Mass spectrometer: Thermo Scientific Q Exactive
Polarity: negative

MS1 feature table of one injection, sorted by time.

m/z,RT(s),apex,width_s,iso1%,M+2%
132.094,196,1.2e5,36,-,-
297.243,196,8.4e4,39,-,-
112.052,196,3.5e4,41,-,-
389.218,196,3.2e4,8,-,-
181.966,196,1.2e5,38,-,-
226.012,196,8.6e4,22,-,-
183.963,196,3.8e4,29,-,-
213.964,196,3.2e4,18,-,-
281.248,197,1.1e5,66,23,-
136.991,197,6.1e4,79,-,-
192.105,197,4.1e4,25,-,-
130.957,197,3.9e4,21,-,-
157.123,198,3.4e5,91,-,-
156.998,198,8.8e4,69,-,-
200.174,198,3.8e4,62,-,-
166.984,198,3.8e4,51,-,-
265.148,198,3.5e4,29,-,-
283.164,198,4.9e4,19,-,-
129.075,198,4.4e4,29,-,-
223.028,198,3.5e4,38,-,-
252.073,198,3.5e4,27,-,-
87.045,199,1.7e5,60,-,-
241.217,199,7.0e4,59,-,-
379.197,199,4.7e4,37,-,-
213.113,199,3.4e4,11,-,-
225.113,199,3.3e4,12,-,-
297.153,200,2.7e5,41,18,-
199.170,200,2.6e5,75,-,-
301.217,200,8.7e4,40,-,-
430.390,200,7.6e4,59,-,-
242.078,200,4.2e4,22,-,-
113.989,201,3.9e4,79,-,-
284.267,202,2.0e5,66,-,-
151.040,202,1.6e5,193,-,-
184.098,202,8.2e4,98,-,-
130.104,202,5.7e4,8,-,-
155.108,202,4.4e4,58,-,-
460.330,202,3.9e4,35,-,-
109.041,202,1.3e5,152,-,-
106.041,202,1.2e5,21,-,-
269.212,202,7.8e4,105,-,-
185.155,202,6.3e4,73,-,-
346.260,202,3.2e4,37,-,-
211.134,203,5.4e4,79,-,-
130.072,203,4.6e4,21,-,-
171.139,204,1.9e5,96,-,-
313.165,204,3.9e4,36,-,-
213.186,204,5.2e4,80,-,-
194.906,204,4.5e4,38,-,-
519.347,204,4.3e4,37,-,-
170.080,204,3.9e4,36,-,-
245.139,204,3.8e4,34,-,-
295.050,205,3.5e4,19,-,-
143.108,205,2.4e5,90,-,-
245.043,206,3.7e5,34,-,-
108.046,206,6.1e4,74,-,-
294.094,206,3.6e4,31,-,-
279.233,206,3.2e4,62,-,-
91.030,206,3.1e4,75,-,-
115.077,206,2.3e5,99,-,-
238.095,206,2.1e5,24,-,-
181.135,206,6.8e4,79,-,-
319.094,206,5.3e4,19,-,-
255.197,206,4.5e4,43,-,-
129.092,207,1.1e5,80,-,-
227.129,207,3.9e4,94,-,-
157.006,207,3.4e4,55,-,-
239.087,208,1.0e5,24,-,-
142.998,208,4.8e4,4,-,-
131.139,208,4.3e4,17,-,-
120.988,208,3.6e4,15,-,-
152.035,209,5.1e4,142,-,-
120.035,210,1.9e5,177,-,-
158.127,211,4.7e4,62,-,-
322.069,211,4.5e4,18,-,-
402.359,211,3.8e4,59,-,-
362.106,211,4.1e4,16,-,-
253.217,211,4.1e4,116,-,-
277.084,211,3.5e4,32,-,-
230.047,212,9.3e4,26,-,-
140.964,212,1.5e5,14,-,-
142.998,212,5.2e4,8,-,-
99.020,212,3.2e4,43,-,-
114.936,213,2.2e5,22,-,-
250.145,214,4.1e4,68,-,-
117.929,214,6.0e4,55,-,-
158.939,215,2.4e5,71,-,-
164.058,215,1.1e5,16,-,-
177.092,215,4.8e4,78,-,-
124.052,215,1.5e5,2,-,-
373.187,216,3.3e4,11,-,-
142.925,217,4.3e4,37,-,-
159.939,218,1.4e5,66,-,-
164.984,218,6.0e4,94,-,-
140.994,218,5.1e4,34,-,-
204.942,218,3.2e4,22,-,-
140.963,218,1.9e5,17,-,-
83.001,218,6.8e4,36,-,-
120.987,218,4.1e4,41,-,-
182.921,219,3.4e4,17,-,-
83.050,219,3.4e4,6,-,-
165.034,219,2.6e5,31,-,-
80.917,219,4.1e4,65,-,-
161.936,220,6.2e4,35,-,-
146.046,221,3.7e4,29,-,-
176.984,221,3.3e4,42,-,-
130.134,221,3.5e5,7,8,-
141.070,221,1.9e5,6,-,-
118.005,221,3.8e4,110,-,-
142.998,222,5.2e4,11,-,-
193.108,222,3.2e4,72,-,-
130.040,224,3.1e5,4,-,-
83.001,224,6.2e4,10,-,-
182.921,225,4.0e4,3,-,-
72.009,225,3.3e4,42,-,-
187.107,226,3.6e4,71,-,-
123.963,227,2.0e5,8,-,-
84.022,228,3.7e4,65,-,-
116.032,228,3.1e4,5,-,-
124.051,228,3.0e5,2,-,-
176.093,230,3.6e5,29,-,-
186.104,230,2.4e5,179,-,-
135.030,231,3.1e4,8,-,-
273.000,231,7.5e4,16,-,-
187.003,231,3.8e4,11,-,-
83.050,231,3.7e4,11,-,-
150.023,232,1.6e5,11,-,-
119.050,232,1.0e5,34,-,-
81.953,232,6.3e4,12,-,-
499.051,232,3.7e4,7,-,-
125.007,233,3.1e5,12,-,-
142.998,233,3.8e4,7,-,-
120.018,233,3.2e4,29,-,-
125.004,233,1.5e5,15,-,-
130.134,233,1.0e5,6,-,-
521.033,233,6.1e4,8,-,-
543.015,233,5.4e4,10,-,-
251.018,233,4.3e4,9,-,-
353.007,233,3.8e4,18,-,-
106.981,234,1.2e5,13,-,-
141.070,234,1.3e5,6,-,-
243.010,234,1.2e5,178,-,-
418.001,234,1.1e5,14,-,-
163.040,234,1.0e5,28,-,-
208.025,234,6.9e4,36,-,-
111.947,234,4.3e4,16,-,-
133.014,234,4.3e4,35,-,-
272.007,234,4.0e4,24,-,-
204.942,234,3.7e4,27,-,-
396.018,234,3.7e4,8,-,-
124.991,235,1.3e5,17,-,-
151.061,235,4.8e4,113,-,-
225.052,235,4.4e4,42,-,-
564.997,235,4.0e4,16,-,-
419.957,235,3.6e4,6,-,-
164.035,235,3.6e5,43,-,-
122.025,235,1.0e5,72,-,-
167.016,235,3.7e4,32,-,-
124.052,236,3.5e5,7,-,-
180.030,236,1.2e5,46,-,-
180.144,236,4.6e4,18,-,-
137.987,236,4.1e4,15,-,-
120.980,237,5.0e4,14,-,-
187.072,237,4.9e4,13,-,-
179.989,237,4.8e4,21,-,-
211.000,238,1.7e5,39,-,-
83.050,238,4.1e4,10,-,-
184.008,238,3.6e4,33,-,-
177.030,238,3.4e4,14,-,-
327.063,239,7.0e4,30,-,-
83.050,239,3.6e4,7,-,-
138.020,240,3.4e5,177,8,-
310.997,242,4.7e4,32,-,-
116.111,242,9.5e4,7,-,-
130.134,242,8.2e4,8,-,-
124.051,243,2.7e5,7,-,-
83.001,243,4.2e4,9,-,-
121.072,243,3.8e4,23,-,-
179.990,243,3.3e4,6,-,-
168.013,246,9.6e4,31,-,-
164.000,247,4.2e4,74,-,-
116.032,247,8.9e4,10,-,-
140.963,249,2.8e5,16,-,-
123.963,249,1.7e5,3,-,-
83.050,249,3.3e4,5,-,-
130.135,250,6.0e4,4,-,-
202.049,251,3.9e4,23,-,-
148.906,253,1.2e5,20,-,-
118.969,253,3.9e4,10,-,-
246.003,254,4.5e4,45,-,-
262.070,254,1.1e5,42,-,-
140.994,254,3.2e4,6,-,-
269.964,255,3.5e4,47,-,-
163.015,257,4.9e4,40,-,-
116.112,257,1.9e5,5,-,-
124.052,257,1.4e5,5,-,-
210.016,258,9.8e4,19,-,-
142.998,258,3.6e4,18,-,-
151.023,258,3.3e4,25,-,-
253.031,259,7.7e4,31,-,-
226.019,259,6.7e4,26,-,-
141.070,259,2.8e5,4,-,-
166.014,259,2.7e5,45,-,-
224.031,259,4.3e4,20,-,-
222.016,260,3.2e5,39,-,-
213.015,260,7.5e4,23,-,-
195.077,260,4.3e4,25,-,-
135.030,260,3.3e4,18,-,-
120.987,261,4.0e4,29,-,-
164.042,262,1.6e5,49,-,-
222.096,262,1.0e5,14,-,-
98.949,262,4.7e4,43,-,-
137.987,262,3.5e4,25,-,-
123.963,262,2.6e5,6,-,-
148.906,262,1.9e5,14,-,-
277.129,262,1.5e5,32,-,-
193.025,262,5.2e4,18,-,-
426.198,262,4.5e4,17,-,-
183.037,262,4.2e4,19,-,-
117.056,263,1.7e5,93,-,-
136.017,263,6.5e4,149,-,-
168.030,263,4.7e4,19,-,-
153.031,263,4.2e4,48,-,-
118.970,263,4.0e4,19,-,-
221.100,263,3.8e4,16,-,-
196.025,263,3.8e4,27,-,-
154.051,263,3.3e4,37,-,-
124.052,264,3.2e5,6,-,-
114.936,264,2.5e5,44,-,-
84.009,264,4.0e4,179,-,-
121.072,264,3.9e4,82,-,-
120.018,264,3.7e4,18,-,-
118.030,264,3.6e4,120,-,-
139.040,264,3.3e4,5,-,-
191.108,264,3.3e4,73,-,-
138.988,264,2.6e5,25,-,-
135.971,264,1.9e5,34,-,-
148.041,264,7.7e4,45,-,-
146.025,264,6.8e4,89,-,-
257.103,264,3.9e4,26,-,-
176.984,264,3.9e4,31,-,-
108.022,264,3.2e4,62,-,-
165.030,265,1.2e5,12,-,-
102.020,265,1.0e5,11,-,-
217.108,265,1.0e5,12,-,-
105.955,265,9.3e4,8,-,-
163.024,265,8.9e4,9,-,-
183.066,265,7.6e4,60,-,-
83.001,265,6.4e4,16,-,-
347.171,265,6.2e4,14,-,-
133.992,265,5.0e4,15,-,-
368.156,265,4.8e4,17,-,-
319.176,265,4.3e4,11,-,-
373.187,265,3.9e4,16,-,-
151.076,265,3.5e4,6,-,-
152.919,265,3.4e4,6,-,-
110.976,265,3.1e4,17,-,-
124.052,265,3.3e5,3,-,-
113.061,265,2.5e5,12,-,-
259.119,265,2.5e5,36,13,-
155.071,265,2.5e5,18,-,-
177.077,265,1.9e5,15,-,-
127.040,265,1.5e5,96,-,-
150.002,265,1.4e5,155,-,-
123.057,265,1.2e5,139,-,-
161.082,265,1.1e5,31,-,-
215.051,265,1.1e5,13,-,-
103.025,265,9.8e4,36,-,-
129.019,265,8.3e4,18,-,-
147.066,265,8.3e4,19,-,-
241.108,265,7.7e4,12,-,-
178.089,265,6.0e4,10,-,-
137.061,265,6.0e4,11,-,-
198.954,265,6.0e4,15,-,-
161.885,265,5.8e4,13,-,-
315.145,265,5.2e4,12,-,-
379.197,265,5.0e4,12,-,-
155.083,265,5.0e4,28,-,-
196.011,265,4.2e4,12,-,-
245.139,265,4.0e4,19,-,-
205.004,265,3.5e4,6,-,-
460.330,265,3.4e4,12,-,-
111.947,265,3.3e4,27,-,-
165.038,266,3.2e5,52,-,-
141.071,266,2.5e5,8,-,-
190.036,266,1.3e5,11,-,-
273.134,266,1.0e5,26,-,-
281.108,266,9.6e4,16,-,-
305.161,266,9.2e4,12,-,-
289.129,266,8.8e4,16,-,-
333.155,266,7.1e4,19,-,-
275.150,266,6.8e4,12,-,-
335.171,266,6.2e4,18,-,-
301.166,266,6.2e4,14,-,-
299.150,266,6.1e4,12,-,-
150.921,266,5.9e4,9,-,-
375.202,266,5.6e4,10,-,-
95.050,266,5.4e4,15,-,-
153.092,266,5.3e4,15,-,-
139.076,266,5.2e4,16,-,-
167.071,266,5.2e4,132,-,-
85.004,266,5.0e4,31,-,-
421.245,266,4.4e4,10,-,-
357.192,266,4.1e4,14,-,-
437.239,266,3.9e4,8,-,-
120.987,266,3.9e4,29,-,-
141.030,266,3.8e4,14,-,-
329.161,266,3.6e4,18,-,-
213.186,266,3.6e4,43,-,-
163.882,266,3.3e4,6,-,-
212.060,266,3.3e4,13,-,-
424.183,266,3.3e4,5,-,-
200.093,266,3.3e4,5,-,-
123.963,267,3.3e5,6,-,-
124.984,267,3.0e5,16,-,-
143.991,267,2.4e5,15,-,-
97.066,267,2.2e5,21,-,-
317.160,267,1.2e5,12,-,-
95.025,267,9.0e4,138,-,-
111.045,267,8.1e4,20,-,-
363.203,267,7.8e4,10,-,-
201.049,267,7.4e4,10,-,-
281.098,267,6.6e4,11,-,-
331.176,267,6.5e4,13,-,-
275.114,267,6.4e4,13,-,-
303.145,267,6.1e4,13,-,-
191.092,267,6.1e4,18,-,-
361.187,267,5.3e4,12,-,-
321.155,267,4.7e4,15,-,-
212.031,267,4.7e4,12,-,-
345.192,267,4.4e4,16,-,-
391.197,267,4.2e4,19,-,-
153.056,267,4.2e4,48,-,-
419.229,267,4.2e4,12,-,-
230.103,267,4.1e4,13,-,-
352.213,267,3.9e4,8,-,-
101.981,267,3.9e4,29,-,-
142.998,267,3.9e4,6,-,-
405.213,267,3.6e4,15,-,-
146.054,267,3.6e4,19,-,-
319.140,267,3.4e4,15,-,-
393.213,267,3.4e4,6,-,-
109.030,267,3.2e4,23,-,-
161.884,267,3.2e4,15,-,-
187.003,267,8.0e4,10,-,-
199.009,267,4.5e4,27,-,-
261.134,267,4.3e4,36,-,-
130.040,267,4.2e4,43,-,-
163.988,267,3.3e4,81,-,-
200.023,267,3.2e4,38,-,-
203.092,268,1.0e5,39,-,-
137.991,268,6.6e4,18,-,-
139.015,268,5.8e4,26,-,-
87.020,268,5.8e4,11,-,-
186.077,268,4.3e4,25,-,-
139.051,268,4.3e4,15,-,-
119.934,268,4.0e4,29,-,-
127.948,268,3.2e4,4,-,-
124.051,268,2.8e5,8,-,-
159.887,269,1.6e5,15,-,-
83.050,269,4.1e4,11,-,-
204.970,270,4.9e4,29,-,-
193.108,270,3.7e4,32,-,-
280.078,270,3.7e4,30,-,-
84.022,271,3.6e4,23,-,-
140.963,271,2.3e5,8,-,-
123.963,271,2.0e5,6,-,-
311.975,271,4.2e4,50,-,-
158.910,273,3.5e4,14,-,-
116.032,274,2.4e5,5,-,-
116.112,274,2.2e5,7,-,-
182.920,274,8.1e4,12,-,-
116.035,274,6.9e4,73,-,-
123.989,274,4.8e4,46,-,-
141.071,275,2.8e5,5,-,-
140.964,275,3.2e5,9,-,-
123.963,275,1.5e5,14,-,-
182.922,276,1.9e5,12,-,-
74.024,277,5.0e4,17,-,-
203.930,277,3.2e4,36,-,-
525.665,278,4.7e4,11,-,-
514.673,278,3.8e4,11,-,-
239.087,278,3.1e4,25,-,-
83.050,279,3.2e4,11,-,-
182.921,280,1.9e5,5,-,-
302.155,280,8.7e4,14,-,-
158.910,280,3.3e4,15,-,-
254.982,281,1.4e5,24,-,-
179.919,281,5.0e4,56,-,-
114.936,281,2.1e5,5,-,-
148.906,281,1.4e5,5,-,-
288.014,281,6.3e4,43,-,-
168.013,281,6.2e4,35,-,-
310.091,283,1.9e5,14,-,-
222.135,283,1.8e5,7,-,-
105.961,283,6.0e4,161,-,-
513.665,283,4.8e4,9,-,-
120.987,283,3.8e4,25,-,-
275.108,283,3.2e4,15,-,-
160.935,284,2.2e5,54,-,-
